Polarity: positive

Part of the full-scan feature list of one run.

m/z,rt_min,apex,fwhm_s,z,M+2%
186.960,9.04,1.1e2,13,-,-
484.390,12.02,1.2e2,23,-,-
528.417,12.20,1.3e2,32,-,-
484.388,12.24,1.5e2,20,1,-
440.363,12.29,1.3e2,23,-,-
149.025,12.79,1.9e2,28,-,-
702.548,13.99,1.2e2,25,-,-
658.521,14.04,1.3e2,25,-,-
570.465,14.16,1.3e2,57,1,-
614.493,14.21,1.3e2,63,-,-
526.438,14.25,1.3e2,21,-,-
482.411,14.49,1.2e2,19,-,-
637.315,14.71,1.2e2,8,1,12
270.283,14.91,1.4e2,11,1,-
282.282,14.95,2.6e2,12,1,-
454.413,14.96,1.3e2,4,-,-
182.967,14.98,1.5e2,71,-,-
141.988,15.03,1.3e2,9,-,-
141.000,15.13,1.2e2,11,-,-
223.992,15.14,1.3e2,17,-,-
614.498,15.14,1.2e2,13,-,-
111.524,15.19,1.9e2,49,-,-
186.985,15.19,1.4e2,7,-,-
141.985,15.20,1.5e2,5,-,-
111.018,15.20,9.3e2,112,-,-
454.409,15.20,1.4e2,6,-,-
506.476,15.20,1.2e2,23,-,-
440.373,15.21,1.2e2,4,-,-
141.965,15.24,1.9e2,8,-,-
113.019,15.24,1.2e2,47,-,-
440.367,15.25,1.3e2,14,-,-
112.521,15.25,1.2e2,48,-,-
140.998,15.26,1.4e2,73,-,-
182.973,15.27,2.1e2,41,-,-
112.017,15.28,5.3e2,57,-,-
139.991,15.28,3.2e2,57,-,-
100.510,15.36,3.0e2,52,-,-
184.989,15.36,2.7e2,80,1,-
223.992,15.36,1.1e2,37,-,-
534.509,15.37,1.2e2,19,-,-
